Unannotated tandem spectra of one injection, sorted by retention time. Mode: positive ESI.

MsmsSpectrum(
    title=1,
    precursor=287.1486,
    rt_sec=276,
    m_z=[113.0606,114.0620,261.0318,202.1059,285.1243,236.0610,251.1997,95.0855,143.1124,225.0549,231.1060,235.2020,240.1510,228.2088,257.0605,153.1232,269.1996,194.0567,203.0470,217.1913],
    i=[100,19,11,11,10,10,8,8,7,7,7,7,7,7,7,6,6,6,6,6]
)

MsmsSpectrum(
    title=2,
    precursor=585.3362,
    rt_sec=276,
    m_z=[585.3391,216.1227,324.2152,583.3011,371.2153,123.1168,202.1095,171.0621,338.0714,217.1267,149.1376,251.1308,367.1630,183.1051,313.1054,433.2274,139.0839,249.1622,583.3342,197.1147,204.0784,159.0598,453.2970,507.0474,227.1360,267.0637,331.1863,569.3140],
    i=[100,56,28,18,15,15,15,13,13,12,11,10,10,10,10,10,9,9,9,9,9,9,9,9,8,8,8,8]
)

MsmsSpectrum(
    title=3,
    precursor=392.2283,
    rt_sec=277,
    m_z=[113.0599,392.2251,114.0633,113.0201,375.2065,245.1379,376.2021,153.0910],
    i=[100,29,12,4,4,4,4,3]
)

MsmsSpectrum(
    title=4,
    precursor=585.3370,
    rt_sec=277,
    m_z=[585.3391,216.1237,583.3115,217.1296,267.1286,571.3568,173.1180,209.0527,177.0919,354.2245,179.1091,381.2314,245.1363,345.1751,449.1764,536.3203,183.1023,283.1412,322.1877,368.0486,371.2173,176.0836,225.0368,257.1370,343.2945,499.3189,515.2640,143.1086],
    i=[100,76,48,46,42,35,33,32,30,30,29,27,26,26,26,26,26,26,26,26,26,25,25,25,25,25,25,24]
)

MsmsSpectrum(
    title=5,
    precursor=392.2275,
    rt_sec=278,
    m_z=[113.0608,392.2272,114.0634,139.1076,157.1041,231.1911,109.0642,270.1550,99.0876,181.0829,173.0712,109.1016,115.0827,165.0909,222.1547,123.0859,253.1708,309.2661,377.2442,145.8654,149.0964,203.1154,294.1236,359.2486,127.1103,263.1181,277.1454,375.2053],
    i=[100,53,20,13,13,13,12,11,11,11,10,9,9,9,9,9,9,9,9,8,8,8,8,8,8,8,8,8]
)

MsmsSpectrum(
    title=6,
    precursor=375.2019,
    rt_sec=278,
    m_z=[113.0581,211.0892,373.2213,373.1962,135.1178,91.0525,339.1676,357.1510,187.0935,197.0646,205.1697,259.1726,298.1091,373.2537,171.1301,284.1547,284.1782,107.0850,358.3337,360.2362,137.0717,223.0729,235.1687,245.1707,297.1059,357.2029,145.0848,190.1129],
    i=[100,50,47,44,42,41,38,38,36,34,32,30,30,30,29,28,28,27,27,27,26,26,25,25,25,25,24,24]
)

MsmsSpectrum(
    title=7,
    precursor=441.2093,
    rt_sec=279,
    m_z=[441.2114,439.2209,209.1164,190.0991,423.2468,174.1155,251.1122,175.1102,369.1696,404.2578,107.0850,247.1986,351.2107,318.1049,357.0908,161.0930,245.1520,369.0931,375.3210,125.0953,139.1076,312.1235,231.0246,369.0587,398.2502,421.1395,318.1368,362.2234],
    i=[100,55,33,25,23,22,21,20,20,20,18,18,18,18,18,17,17,17,17,17,17,17,16,16,16,16,15,15]
)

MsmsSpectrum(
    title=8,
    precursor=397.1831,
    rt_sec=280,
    m_z=[397.1869,193.1566,211.1779,165.1243,209.1183,395.2282,378.2826,221.0966,170.1153,173.1369,365.1138,135.0833,271.0627,379.2727,169.1198,270.2338,395.1955,305.2729,315.1781,95.0500,277.0761,361.2011,380.2440,141.0901,225.1122,227.1276,243.1421,247.0830],
    i=[100,50,33,32,32,32,30,29,28,28,28,27,27,27,26,26,26,25,25,24,24,24,24,23,23,23,23,23]
)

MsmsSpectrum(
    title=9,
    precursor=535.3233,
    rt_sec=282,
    m_z=[535.3239,533.3134,518.3247,267.1579,184.0680,533.2457,251.1409,398.2587,286.1897,448.6505,514.7913,215.1234,242.1464,419.2415,333.1945,377.1898,526.8027,292.2281,315.1618,337.1942,351.2112,393.2300,203.1102,394.2429,433.2534,161.0957,167.0698,263.1798],
    i=[100,72,47,28,25,25,24,22,21,21,21,20,20,20,19,19,19,19,19,19,19,19,18,18,18,17,17,17]
)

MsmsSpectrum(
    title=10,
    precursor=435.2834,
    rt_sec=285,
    m_z=[435.2845,139.0496,189.1137,417.2806,311.2270,177.1029,433.2534,230.2020,266.1471,125.1028,163.1443,424.2594,151.1118,227.1279,197.0814,218.0892,261.1320,317.1324,401.2505,139.0715,246.1437,259.1309,304.2262,99.0817,390.1998,121.0744,161.0955,266.1829],
    i=[100,29,20,19,15,14,14,13,13,13,13,13,12,12,12,11,11,10,10,10,10,10,10,10,10,9,9,9]
)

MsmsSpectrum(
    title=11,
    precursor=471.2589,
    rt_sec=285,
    m_z=[227.1286,99.0401,453.2563,469.1906,228.1369,264.1463,425.2241,135.1201,246.1196,236.1194,253.0504,312.2361,209.1166,231.0851,245.1402,111.0468,238.1496,452.2594,246.1446,292.1222,293.2159,163.1117,193.1232,213.1618,221.1348,223.1562,227.1003,279.2070],
    i=[100,48,43,38,34,33,31,27,27,27,27,27,26,24,24,23,23,23,23,23,23,22,22,22,22,22,22,22]
)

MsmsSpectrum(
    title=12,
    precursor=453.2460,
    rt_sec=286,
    m_z=[453.2476,451.2259,451.3249,299.1622,364.2882,207.1083,168.1421,271.0821,195.1042,417.2334,203.1040,211.1111,293.1749,193.1149,297.2398,201.1420,237.1120,314.1886,287.1300,405.2114,115.1190,155.0516,257.0641,354.1540,371.2158,243.1356,451.2597,391.2233],
    i=[100,47,31,29,28,27,25,25,24,24,23,23,23,22,22,21,21,21,21,21,20,20,20,20,20,19,19,18]
)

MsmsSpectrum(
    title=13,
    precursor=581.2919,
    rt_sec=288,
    m_z=[581.2988,579.3434,182.1018,99.0779,579.2491,135.0810,143.1116,395.2169,337.2015,463.2630,170.0925,315.0793,207.1028,209.1484,293.1651,123.1055,159.1176,193.1234,476.2686,165.0885,213.1396,303.1993,563.2430,175.0815,263.0538,342.6502,175.1078,188.1112],
    i=[100,81,45,40,39,36,36,35,35,35,33,33,32,32,32,29,29,29,29,28,28,28,28,27,27,27,26,26]
)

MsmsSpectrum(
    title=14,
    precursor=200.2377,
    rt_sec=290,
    m_z=[200.2381,183.0491],
    i=[100,8]
)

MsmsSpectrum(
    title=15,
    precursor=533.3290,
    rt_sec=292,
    m_z=[184.0756,474.7581,161.0853,297.1298,531.3525,185.0797,531.3033,119.0776,288.1397,117.0608,185.0587,250.1284,515.3687,143.0696,195.1152,223.1368,335.1925,344.2180,94.0738,171.0992,203.1283,337.1021,480.2762,377.1943,415.2139,517.2738,93.0721,254.0301],
    i=[100,95,69,67,66,60,60,59,59,57,57,57,57,55,55,55,55,55,53,53,53,52,52,50,50,50,48,48]
)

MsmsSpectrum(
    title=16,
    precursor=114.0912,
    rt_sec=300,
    m_z=[114.0919,91.1723],
    i=[100,3]
)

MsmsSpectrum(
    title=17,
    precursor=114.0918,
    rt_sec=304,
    m_z=[114.0914,97.0660],
    i=[100,18]
)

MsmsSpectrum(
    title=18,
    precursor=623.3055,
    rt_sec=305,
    m_z=[623.3031,435.1998,437.2133,227.1262,211.0925,620.3951,621.2808,209.0815,621.3245,213.0919,621.3954,143.1066,397.7018,145.0967,409.2218,583.3105,375.2090,423.2384,99.0420,479.1858,193.1231,321.2666,414.2673,212.0989,311.1495,437.2537,497.7768,343.1830],
    i=[100,27,16,12,11,10,10,10,10,9,9,8,8,8,8,8,8,8,7,7,7,7,7,7,7,7,7,7]
)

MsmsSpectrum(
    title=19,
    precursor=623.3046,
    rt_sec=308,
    m_z=[623.2992,435.1944,597.8334,605.3288,111.0802,604.3320,227.1196,620.3595,233.1510,459.2780,309.0906,621.2413,234.1495,121.1027,550.7256,83.0863,153.1306,228.1336,309.1956,437.2062,454.2176,187.1096,191.1024,209.0816,434.2768,453.2207,462.7501,227.0520],
    i=[100,44,43,42,41,41,37,36,33,33,31,31,30,29,29,28,28,28,28,28,28,27,27,27,27,27,27,26]
)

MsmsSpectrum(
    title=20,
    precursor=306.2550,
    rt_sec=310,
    m_z=[306.2545,229.0733,298.1469,113.0621,120.0554,139.0700,205.1326,161.0879,245.1177,263.0760,251.0995,273.1286,304.1984,138.0725,147.1043,287.1857,109.0517,235.2023,114.0638,203.1693,291.1971,127.0766,227.0493,277.0294,303.1191,228.0948,233.1300,245.1863],
    i=[100,14,14,12,12,12,12,10,10,10,10,10,10,10,10,9,8,8,8,8,8,8,8,7,7,7,7,7]
)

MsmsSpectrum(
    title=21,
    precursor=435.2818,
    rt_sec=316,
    m_z=[435.2874,121.0372,433.2664,401.8073,417.2672,125.1021,93.0713,139.0532,281.1082,376.1976,204.1414,280.2341,139.1147,175.0445,176.1053,334.1328,147.1165,163.1037,259.1567,418.2920,239.1865,334.1692,349.1649,189.0217,233.2245,319.1893,375.2075,277.1357],
    i=[100,45,32,28,27,27,25,24,23,22,21,21,20,20,20,20,19,19,19,19,18,18,18,17,17,17,17,16]
)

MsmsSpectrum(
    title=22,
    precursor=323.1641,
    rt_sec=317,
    m_z=[323.1664,133.0660,169.1380,283.0886,162.0703,207.1831,230.1419,268.2243,303.1536,278.0948,321.1806,139.0694,148.0601,177.0930,239.0728,107.0563,175.0744,189.1095,319.6594,176.0887,289.2095,185.1052,266.1118,268.0971,176.1213,177.0883,183.0808,307.2212],
    i=[100,33,18,17,17,17,16,16,16,15,15,15,15,15,15,14,14,14,14,13,13,13,13,13,12,12,12,12]
)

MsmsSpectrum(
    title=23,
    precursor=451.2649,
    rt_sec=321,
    m_z=[451.2635,217.1106,237.1790,123.0455,163.1440,129.0551,307.1853,107.0477,449.2145,211.1339,232.1212,337.0797,449.2739,210.1425,241.1872,263.1632,435.3479,207.0678,149.0573,448.7419,361.2341,159.0669,193.0620,200.1571,233.0901,249.1401,318.1327,333.2043],
    i=[100,37,36,32,28,27,27,25,24,23,23,23,23,23,23,23,23,22,20,20,20,19,19,18,18,18,18,18]
)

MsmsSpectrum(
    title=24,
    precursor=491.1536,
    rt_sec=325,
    m_z=[334.0964,149.0590,475.1078,105.0333,336.0968,371.0797,335.0973,405.1916,267.0556,273.0721,215.0239,372.0860,151.0384,178.9577,149.0820,476.1073,160.9873,239.1157,203.1779,198.0108,201.0094,285.0649,472.3223,481.6832,158.0692,165.1294,489.2899,149.9781],
    i=[100,24,18,16,10,10,9,7,7,7,7,6,6,5,5,5,4,4,4,4,4,4,4,4,4,4,4,4]
)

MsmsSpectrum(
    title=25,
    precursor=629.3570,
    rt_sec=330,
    m_z=[227.1268,611.3381,423.2473,627.3505,415.2338,595.3802,595.3271,140.0888,453.2766,613.3515,189.1120,586.4078,135.1225,371.2321,441.2481,271.1773,299.2209,311.1287,325.1730,332.2388,369.2099,417.2132,593.3345,621.8127,107.0850,146.1229,163.0426,179.0775],
    i=[100,50,42,36,35,34,33,32,32,30,29,29,28,28,28,27,27,27,27,27,27,27,27,27,27,27,27,27]
)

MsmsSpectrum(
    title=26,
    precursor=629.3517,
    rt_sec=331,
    m_z=[227.1263,441.2532,613.3239,613.3618,593.3281,441.2272,415.2347,425.2507,576.3339,469.2397,611.3481,626.6541,627.2952,123.1165,627.3531,594.3433,228.1100,253.1227,292.9535,595.3459,133.1092,440.2199,203.1041,205.1299,365.1821,625.4233,337.0979,255.1387],
    i=[100,67,37,34,31,29,29,28,28,26,26,26,24,23,23,22,21,21,21,21,21,21,20,20,20,20,20,19]
)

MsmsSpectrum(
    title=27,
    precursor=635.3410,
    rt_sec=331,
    m_z=[635.3406,123.0833,633.3516,472.2713,633.3876,567.3619,477.3005,109.0996,119.0886,633.3147,210.0535,344.1445,367.2172,504.3435,547.3110,599.3865,413.1676,264.2047,369.2349,379.2126,391.1447,409.2263,101.0479,227.1155,231.1415,241.9820,257.0355,295.1664],
    i=[100,52,48,35,28,26,25,24,24,24,23,23,23,23,23,23,22,21,21,21,21,21,21,21,21,21,21,21]
)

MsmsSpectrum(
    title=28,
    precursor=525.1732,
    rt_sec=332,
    m_z=[525.1755,523.2198,183.0298,445.3150,163.1060,333.2411,284.0538,426.3290,305.0999,106.0506,167.1339,214.1456,360.2343,385.1688,341.2134,353.0977,435.9262,485.2952,227.1332,234.1436,276.1780,333.2120,337.2557,343.1031,404.2656,439.2214,507.3708,109.0683],
    i=[100,9,9,8,7,7,7,7,7,6,6,6,6,6,6,6,6,6,6,6,6,6,6,6,6,6,6,6]
)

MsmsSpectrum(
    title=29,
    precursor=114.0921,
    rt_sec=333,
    m_z=[114.0919,96.1071],
    i=[100,16]
)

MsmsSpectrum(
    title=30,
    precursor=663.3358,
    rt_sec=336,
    m_z=[663.3323,227.1289,323.1932,407.2137,195.1408,527.2952,249.1077,95.0887,455.2547,455.3558,206.0433,661.3962,227.0520,437.2183,443.2328,477.2700,525.7781,119.0840,172.0847,189.9973,193.0759,245.2078,325.2012,545.2853,635.3925,223.1321,265.1601,268.2269],
    i=[100,47,42,36,31,31,30,26,26,26,25,25,24,24,24,24,24,23,23,23,23,23,23,23,23,22,22,22]
)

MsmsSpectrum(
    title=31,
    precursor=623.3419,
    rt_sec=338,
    m_z=[623.3414,621.4003,333.2019,511.3362,441.2616,421.2752,604.4466,173.2078,621.3161,228.1360,500.7281,159.1202,168.0650,237.0879,173.1292,315.2067,384.2391,416.1935,453.2900,465.3127,215.1784,255.1970,290.1588,295.0744,307.1865,607.4222,223.1328,355.2611],
    i=[100,57,46,43,41,38,36,32,32,31,31,30,30,30,29,29,29,29,29,29,28,28,28,28,28,28,27,27]
)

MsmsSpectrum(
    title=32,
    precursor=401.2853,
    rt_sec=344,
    m_z=[401.2882,384.1810,192.0620,199.0996,237.2286,293.2262,153.0889,81.0335,137.0531,311.2166,125.0909,399.2878,335.2329,353.1430,228.1701,312.2081,161.0930,263.0826,275.2029,269.1544,247.0829,257.0067,337.1244,231.1125,291.2735,382.2863,337.0732,233.9458],
    i=[100,25,24,21,21,20,20,19,19,18,17,17,16,16,15,15,15,15,15,14,14,14,14,13,13,13,12,12]
)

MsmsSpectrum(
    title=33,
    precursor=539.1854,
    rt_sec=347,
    m_z=[539.1863,95.0868,228.0918,519.3163,179.0748,371.2926,524.3870,533.3449,537.3118,98.0556,211.0157,296.2176,243.1295,327.1546,351.1809,241.0874,84.1170,107.0891,177.1294,366.1797,465.3076,510.0078,105.0688,185.1402,189.1083,189.1558,229.1457,501.2800],
    i=[100,16,10,10,9,7,7,7,7,7,7,7,6,6,6,6,6,6,6,6,6,6,6,6,6,6,6,5]
)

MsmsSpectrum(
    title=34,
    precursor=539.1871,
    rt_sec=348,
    m_z=[539.1885,537.3906,163.1176,211.1034,317.1927,537.3521,107.0850,348.1979,210.0881,241.1647,188.1274,231.1760,281.1682,207.1198,273.1847,305.2135,485.3482,95.0849,157.0867,195.1516,233.0753,351.2480,227.0944,314.1569,324.1789,520.3240,235.1260,338.1672],
    i=[100,6,6,6,6,6,6,6,5,5,5,5,5,5,5,5,5,5,5,5,5,5,5,5,5,5,4,4]
)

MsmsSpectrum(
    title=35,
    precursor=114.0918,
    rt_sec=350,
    m_z=[114.0920,103.0676],
    i=[100,18]
)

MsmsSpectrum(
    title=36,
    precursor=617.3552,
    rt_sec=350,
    m_z=[293.2068,401.2136,443.2637,227.1247,349.0636,383.2074,245.1344,397.2264,381.2116,365.2804,213.1109,111.0781,163.1110,291.2018,319.0997,359.3933,470.3594,265.1730,133.0997,245.1610,257.1148,293.1724,581.3416,229.1604,191.1170,154.1228,243.1725,334.2085],
    i=[100,62,57,49,49,48,46,43,38,34,33,32,32,31,31,31,31,30,29,29,29,29,29,28,27,26,26,26]
)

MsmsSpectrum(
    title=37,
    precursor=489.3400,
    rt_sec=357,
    m_z=[489.3426,227.1250,470.3226,267.1560,213.1101,123.0395,179.1153,418.7411,97.1057,257.0457,369.2281,373.2725,153.0401,163.1499,469.3435,125.0935,299.2221,321.2106,156.0804,167.0907,189.1155,239.1101,165.1297,310.2379,337.2715,346.2025,350.2271,428.2200],
    i=[100,21,16,13,13,12,12,12,12,12,11,10,10,10,10,9,9,9,9,9,9,8,8,8,8,8,8,8]
)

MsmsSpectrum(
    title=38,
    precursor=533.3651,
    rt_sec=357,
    m_z=[533.3665,261.1385,451.2999,213.1159,384.1976,219.1351,239.1625,263.2578,95.0502,137.1000,189.1106,247.1774,518.2999,199.1001,343.2029,221.1177,267.1983,334.1809,359.2779,415.2276,95.0910,111.0807,357.2311,267.1658,387.2444,515.3640,517.3210,195.1076],
    i=[100,24,22,21,21,20,20,20,19,19,19,19,19,19,19,18,18,18,18,18,17,17,17,17,17,17,17,16]
)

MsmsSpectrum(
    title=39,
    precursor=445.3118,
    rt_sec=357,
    m_z=[445.3138,237.0759,283.1695,303.1721,421.1300,109.0666,157.1021,247.1023,424.1786,175.0791,100.0477,123.0836,434.7892,215.1062,312.6595,443.2508,167.0778,171.1072,115.0724,163.0786,125.0623,132.1027,367.2600,381.0850,153.0893,182.0860,239.1286,351.1296],
    i=[100,25,25,21,20,19,19,19,19,18,17,16,16,16,15,15,15,15,14,14,14,14,14,14,13,13,13,12]
)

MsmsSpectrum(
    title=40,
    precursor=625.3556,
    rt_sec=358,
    m_z=[625.3524,623.4330,622.0464,138.1089,573.3070,229.1459,438.2709,590.8000,622.3323,435.3366,275.1799,409.2249,494.3798,520.3319,579.3185,339.2046,439.2721,509.2303,143.0889,108.0973,189.1190,231.1822,426.2885,135.1156,243.1358,243.1793,253.1583,267.1522],
    i=[100,32,28,18,17,17,16,16,16,16,15,15,15,15,15,15,15,15,14,14,14,14,14,13,13,13,13,13]
)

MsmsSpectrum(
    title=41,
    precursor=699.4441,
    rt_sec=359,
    m_z=[699.4447,696.4120,697.4116,227.1259,685.3810,334.1944,242.2793,511.3399,245.0729,279.1462,415.2466,407.3428,121.1050,387.2707,283.1552,377.2951,171.0963,289.2159,491.3420,153.0864,161.0576,185.0995,241.1585,560.7212,679.3184,277.1852,279.1981,496.2408],
    i=[100,16,16,16,13,12,11,11,11,11,11,10,10,10,10,10,9,9,9,9,9,9,9,9,9,9,9,9]
)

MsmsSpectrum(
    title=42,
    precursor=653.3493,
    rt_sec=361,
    m_z=[653.3489,437.2161,637.4059,466.2498,651.3845,163.1085,213.0453,512.4026,167.1055,289.1966,383.1273,482.2639,227.1250,249.1183,267.1517,267.1745,415.2300,419.0166,211.0878,317.1605,451.3289,201.1305,274.1694,485.3169,121.1005,328.2394,335.0575,335.1341],
    i=[100,16,13,12,12,12,11,10,10,10,10,10,9,9,9,9,9,9,9,9,9,9,9,9,8,8,8,8]
)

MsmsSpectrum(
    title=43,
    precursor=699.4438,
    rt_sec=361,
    m_z=[699.4431,697.4067,276.1250,293.2087,616.2723,511.3438,638.3830,162.1029,470.3380,679.4514,211.0936,203.1010,183.0998,420.3262,427.2669,109.0308,189.1115,201.1474,355.2188,681.4433,407.1937,644.6022,663.3584,429.2492,459.0691,529.3093,507.3347,696.4036],
    i=[100,21,13,13,13,12,12,12,12,12,12,11,11,11,11,11,11,11,11,11,10,10,10,10,10,10,10,10]
)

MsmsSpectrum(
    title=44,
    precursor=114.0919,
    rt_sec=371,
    m_z=[114.0921,113.0622,114.0724],
    i=[100,25,15]
)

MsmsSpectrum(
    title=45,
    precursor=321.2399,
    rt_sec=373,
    m_z=[321.2387,263.2411,303.2374,319.2230,245.2302,304.2404,305.2521,191.1827,273.1356,111.1204,205.0929,319.1859,303.1817],
    i=[100,29,24,24,23,23,21,17,17,17,15,15,14]
)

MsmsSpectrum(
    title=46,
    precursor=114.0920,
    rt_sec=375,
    m_z=[114.0920,113.0981,114.0680],
    i=[100,22,10]
)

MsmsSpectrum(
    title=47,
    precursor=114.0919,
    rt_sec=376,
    m_z=[114.0929,96.1052,80.0452],
    i=[100,24,18]
)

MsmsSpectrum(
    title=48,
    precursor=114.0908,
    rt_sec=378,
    m_z=[114.0916,113.9108,113.9469,113.9745],
    i=[100,20,17,13]
)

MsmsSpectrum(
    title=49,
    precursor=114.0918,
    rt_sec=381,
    m_z=[114.0915,104.4715],
    i=[100,5]
)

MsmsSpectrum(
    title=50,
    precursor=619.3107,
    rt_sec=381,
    m_z=[619.3096,499.3657,319.2269,231.1576,287.2040,539.4232,463.2688,601.4081,616.0746,185.1264,309.1398,337.1115,157.0865,369.2152,439.3130,500.3688,616.4405,298.1432,561.8011,331.2155,429.3070,571.3240,365.2321,401.2320,131.0697,221.1583,281.1145,463.1616],
    i=[100,13,12,10,10,9,9,9,9,8,8,8,8,8,8,8,8,8,8,8,7,7,7,7,7,7,7,7]
)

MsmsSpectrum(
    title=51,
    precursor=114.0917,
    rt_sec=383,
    m_z=[114.0915,79.1621],
    i=[100,11]
)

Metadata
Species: Homo sapiens
Acquired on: maXis
Time: Week 10
Material: skin swab, lower back
Clinical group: healthy
Method: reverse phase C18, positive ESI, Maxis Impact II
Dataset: Lululemon clothes study
Repository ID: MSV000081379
